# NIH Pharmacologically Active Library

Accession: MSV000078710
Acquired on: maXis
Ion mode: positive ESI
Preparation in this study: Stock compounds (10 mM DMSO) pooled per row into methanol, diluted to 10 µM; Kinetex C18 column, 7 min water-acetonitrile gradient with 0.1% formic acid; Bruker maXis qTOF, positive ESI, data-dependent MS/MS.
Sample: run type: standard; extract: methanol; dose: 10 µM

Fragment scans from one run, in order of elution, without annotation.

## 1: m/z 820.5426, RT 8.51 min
96.1326:10 106.9885:10 155.1547:10 158.0955:100 161.1065:32 162.0944:10 162.1242:33 575.3809:10 685.4291:75 686.4337:29

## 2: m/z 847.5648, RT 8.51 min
185.1080:100 186.1012:56 186.1255:47 187.0940:33 187.1230:32 188.1361:42 189.1361:30 685.4324:66 844.0353:21 845.5693:26

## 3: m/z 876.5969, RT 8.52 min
159.1142:12 197.1062:14 213.1134:34 213.1374:100 214.1520:51 215.1220:48 216.1376:18 217.1030:66 218.1073:15 685.4244:20

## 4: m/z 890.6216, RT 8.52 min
225.1339:30 225.1973:42 226.1420:26 227.1514:100 228.1729:79 229.1698:26 230.1538:39 495.2655:28 685.4088:38 685.4473:40

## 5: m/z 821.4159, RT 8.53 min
158.0947:100 161.1058:52 162.1266:59 164.1129:13 489.3448:11 495.2850:11 685.4291:95 686.4362:69 687.4302:13 746.9741:12

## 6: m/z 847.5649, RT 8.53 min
184.1092:42 185.1072:100 186.1234:90 187.0961:38 188.1068:51 188.1449:54 189.1379:62 190.1597:37 685.4436:63 686.4402:40

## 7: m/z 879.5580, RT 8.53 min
213.1366:15 214.1549:47 214.2553:17 215.1246:44 215.1628:15 217.1027:100 219.1778:15 220.1978:16 685.4166:19 687.4476:13

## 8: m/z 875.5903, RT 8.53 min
172.0980:12 210.1844:13 213.1364:100 214.1559:50 215.1236:32 215.1560:29 217.1038:68 218.1046:12 685.4231:15 686.4384:14

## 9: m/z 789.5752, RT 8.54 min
107.0720:27 122.0944:80 123.0929:38 124.0862:100 439.2021:46 495.2628:38 496.2665:54 551.3246:66 607.3928:34 685.4312:32

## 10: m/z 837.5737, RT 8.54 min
167.9765:24 172.1108:72 173.0776:52 175.1227:100 176.1392:45 179.1542:29 685.4276:59 686.4310:45 687.4300:22 837.5672:22

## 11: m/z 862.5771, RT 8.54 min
198.1258:37 199.1212:100 200.1342:37 201.1092:54 201.1402:32 203.1545:22 204.1741:32 685.4199:53 686.4367:23 688.4412:22

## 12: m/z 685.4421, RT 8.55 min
685.4349:100

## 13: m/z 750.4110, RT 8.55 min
647.4229:6 685.4359:46 686.4341:18 693.3442:14 694.3475:12 695.3463:10 709.3771:100 710.3807:50 711.3772:45 712.3795:18

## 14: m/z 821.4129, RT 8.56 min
158.0950:49 159.0997:22 161.1056:32 162.1280:34 163.1391:12 685.4349:100 686.4365:42 687.4345:37 736.9821:12 794.0349:11

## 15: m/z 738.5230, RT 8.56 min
159.0741:50 383.1388:54 440.2048:57 495.2627:51 532.3464:48 551.3340:50 556.6680:50 735.4929:100 735.9720:83 738.5165:73

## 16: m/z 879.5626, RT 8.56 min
213.1400:33 214.1567:23 215.1250:26 215.1520:17 216.1336:15 216.1738:14 217.1023:100 218.1118:13 685.4389:12 875.9213:10

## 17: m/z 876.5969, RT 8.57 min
44.9392:14 149.9239:14 212.1343:19 213.1378:86 214.1573:46 215.0849:18 215.1239:17 216.1331:20 217.1038:100 686.4323:21

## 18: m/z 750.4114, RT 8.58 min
333.0647:7 653.3061:9 685.4291:11 686.4425:9 693.3463:13 694.3568:8 709.3825:100 710.3801:62 711.3795:60 712.3795:28

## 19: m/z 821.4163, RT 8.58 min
137.9137:13 157.0820:16 158.0953:67 159.0947:12 160.1027:16 161.1056:38 162.1218:24 685.4324:100 686.4360:46 688.4482:13

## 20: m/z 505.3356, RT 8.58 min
128.9574:18 158.9639:15 174.1067:16 264.1715:14 271.3332:15 370.2234:14 459.8549:15 503.3701:30 503.4133:22 505.3307:100

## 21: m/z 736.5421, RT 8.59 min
382.8447:52 439.1911:58 509.3860:48 551.3251:100 607.3846:59 692.4089:64 692.9275:54 733.5388:85 733.8793:61 734.5461:49

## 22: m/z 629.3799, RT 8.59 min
128.9529:53 173.1468:56 216.9971:75 356.0652:58 455.2611:58 551.3186:56 583.3010:59 589.4413:55 615.4640:60 626.3856:100

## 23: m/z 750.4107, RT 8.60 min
653.3073:12 685.4360:22 686.4408:12 693.3506:29 694.3528:22 695.3433:21 709.3778:100 710.3820:81 711.3771:66 712.3871:28

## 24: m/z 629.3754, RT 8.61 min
158.9640:7 164.9211:8 201.0862:7 231.1324:8 479.1538:7 576.8252:7 626.3926:11 626.4404:8 627.4993:7 629.3747:100

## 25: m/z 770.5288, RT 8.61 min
108.0810:100 109.0754:68 110.0775:31 211.0023:15 496.2661:15 608.4334:16 663.4523:17 685.4459:33 720.1413:14 767.5198:15

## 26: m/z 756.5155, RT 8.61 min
94.0639:63 95.0682:37 97.0699:14 685.4349:37 686.4381:25 695.3436:20 696.3487:17 711.3768:29 712.3827:100 713.3709:38

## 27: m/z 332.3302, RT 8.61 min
167.0752:64 182.0909:75 185.1169:62 191.1611:96 198.0131:65 200.1165:64 225.8643:87 240.2834:100 246.0913:69 330.2061:100

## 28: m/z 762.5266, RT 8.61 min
117.0775:37 384.1491:39 439.2023:95 440.1973:46 495.2650:44 496.2683:76 527.3491:48 552.3217:38 607.3936:100 664.4471:48

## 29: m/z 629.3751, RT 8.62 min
158.9639:7 197.2268:9 313.9475:7 317.1579:7 510.8383:9 557.8387:7 563.3556:9 574.9288:10 626.8936:7 629.3707:100

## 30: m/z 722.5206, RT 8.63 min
383.1385:5 439.2046:12 495.2671:21 496.2699:8 497.2632:4 551.3247:9 607.3943:9 685.4322:100 686.4353:28 686.4977:5

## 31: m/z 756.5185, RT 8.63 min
94.0643:87 508.9955:27 668.0585:25 685.4349:30 686.4362:38 696.3400:44 711.3756:62 712.3851:100 713.3790:45 756.5190:43

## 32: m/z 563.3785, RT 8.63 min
226.9514:14 249.2518:16 510.8203:16 521.3824:13 523.3992:25 539.3828:16 560.3788:27 561.3933:14 561.4785:18 563.3755:100

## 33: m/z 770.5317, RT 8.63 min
108.0784:100 109.0780:48 122.1052:20 137.0806:21 147.1152:34 161.1143:21 211.1265:21 607.4040:24 685.4242:22 685.4512:26

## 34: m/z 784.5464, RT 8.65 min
109.9760:9 122.0962:100 123.0953:33 124.0847:25 439.2043:15 440.1974:16 495.2650:11 607.3792:14 781.5270:11 782.1829:11

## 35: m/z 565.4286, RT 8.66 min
142.0727:11 158.9626:21 167.0830:12 226.9550:16 275.7049:12 341.3076:15 385.2127:13 562.8711:15 563.3762:100 563.4662:14

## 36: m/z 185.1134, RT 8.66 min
116.9701:46 119.0955:40 146.1055:48 155.0580:77 156.0601:55 158.0845:64 168.0672:38 169.0733:61 170.0822:100 171.0976:38

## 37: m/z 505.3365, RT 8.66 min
215.1833:14 245.0060:18 301.1694:15 370.1932:22 403.2281:15 502.3827:15 503.3184:16 503.4226:27 503.4546:16 505.3360:100

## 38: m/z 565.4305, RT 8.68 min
158.9605:16 226.9510:13 311.3150:13 351.7219:13 363.2597:13 521.3871:21 523.3933:15 548.4296:13 563.3755:100 565.4289:100

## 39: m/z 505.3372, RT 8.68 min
137.1295:12 169.9793:14 294.0717:14 395.3331:13 422.2353:12 460.3374:11 501.4080:13 502.4225:16 503.4239:23 505.3341:100

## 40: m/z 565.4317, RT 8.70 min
129.9719:18 158.9625:27 231.1442:16 397.2387:17 416.9756:16 521.3868:16 524.4038:17 527.3254:19 563.3708:100 565.4251:48

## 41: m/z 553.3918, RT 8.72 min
90.9454:28 129.9857:25 170.1066:26 184.8895:27 313.1812:100 353.9166:26 470.0523:27 550.6126:37 551.3598:47 551.6069:26

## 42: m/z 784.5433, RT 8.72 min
63.9258:18 97.0680:20 108.0827:18 122.0955:100 124.0848:34 383.1371:19 720.4457:19 735.4874:18 781.1765:25 782.1742:22

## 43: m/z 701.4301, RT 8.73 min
158.9691:28 217.1857:29 228.1404:28 392.8993:32 605.4080:31 645.3697:92 670.4014:29 695.3191:29 699.6165:32 701.4225:100

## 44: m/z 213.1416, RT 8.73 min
117.0688:32 128.0572:31 168.0660:49 169.0763:60 173.0448:36 182.0802:30 183.0924:79 184.0952:100 186.1501:30 197.1179:50

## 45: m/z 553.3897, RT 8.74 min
184.1676:39 263.1988:77 284.6900:39 313.1816:84 335.2089:46 510.8743:44 550.6215:100 551.3497:55 551.4160:50 551.6251:45

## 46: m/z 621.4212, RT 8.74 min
284.2972:12 379.2200:13 409.1688:12 423.2545:12 449.4154:13 577.4495:16 579.4956:13 619.2941:13 619.4114:37 621.4200:100

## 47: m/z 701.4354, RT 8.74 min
174.1252:27 225.0454:28 226.9507:46 251.1912:24 281.0479:24 388.2459:28 393.7559:29 429.1180:26 645.3694:100 646.3687:37

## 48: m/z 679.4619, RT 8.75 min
123.0903:9 327.0898:11 362.1833:11 389.0189:10 439.2035:11 495.2572:19 496.2813:13 511.2578:10 552.3316:12 679.4557:100

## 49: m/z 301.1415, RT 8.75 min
87.9095:34 183.1022:41 184.1190:39 185.1142:37 186.1311:40 196.1020:41 200.1333:33 212.2358:100 240.2316:31 299.2136:49

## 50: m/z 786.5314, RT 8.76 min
122.0962:100 124.0858:45 350.9125:28 440.2097:28 495.2617:37 510.3751:33 551.3224:31 783.1865:34 784.1887:33 786.5419:35

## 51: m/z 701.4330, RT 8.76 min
107.0792:14 226.9502:18 301.1621:16 355.0630:17 433.3251:13 454.9892:13 645.3771:26 681.4486:17 699.4542:19 701.4294:100

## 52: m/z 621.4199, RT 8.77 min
242.9414:17 510.2487:20 569.8664:15 583.4883:15 606.4608:15 608.8698:16 618.4498:20 619.3772:33 619.6086:15 621.4142:100

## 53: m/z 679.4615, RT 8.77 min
158.9739:20 363.1571:21 392.3310:20 456.2012:26 495.2582:48 511.2628:34 551.3267:37 567.3398:20 677.4442:23 679.4575:100

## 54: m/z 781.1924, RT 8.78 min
107.0710:18 122.0971:58 207.0224:20 313.6970:18 343.0204:19 356.0726:19 554.3744:20 693.5194:19 779.5269:35 781.1826:100

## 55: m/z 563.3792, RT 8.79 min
184.8863:9 196.1214:10 208.8278:10 344.2405:11 393.1990:9 417.3864:11 420.6826:9 479.4585:9 561.3946:20 563.3792:100

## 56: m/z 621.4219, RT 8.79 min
178.1242:53 226.9548:49 331.1977:52 343.0819:45 515.4641:45 545.2971:51 564.3353:52 618.4338:46 619.4211:100 619.4918:65

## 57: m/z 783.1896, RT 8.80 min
77.9186:30 122.0976:88 123.0934:26 157.1023:30 640.4208:26 780.5264:38 781.1802:100 781.2941:32 781.5301:54 783.1802:52

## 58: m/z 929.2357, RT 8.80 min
98.0686:57 147.0621:61 287.0186:67 291.2185:66 299.0641:98 341.0168:81 344.9092:66 357.0649:100 591.3468:60 701.4291:68

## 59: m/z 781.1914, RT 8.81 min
122.0954:94 281.0504:37 282.0478:29 285.0059:24 355.0742:23 763.7364:19 778.5096:18 778.5934:20 779.5096:24 781.1884:100

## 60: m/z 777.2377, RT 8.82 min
207.0355:34 223.0598:39 266.9997:65 281.0471:56 285.0082:42 341.0287:48 355.0703:100 356.0713:36 357.0734:36 359.0266:35
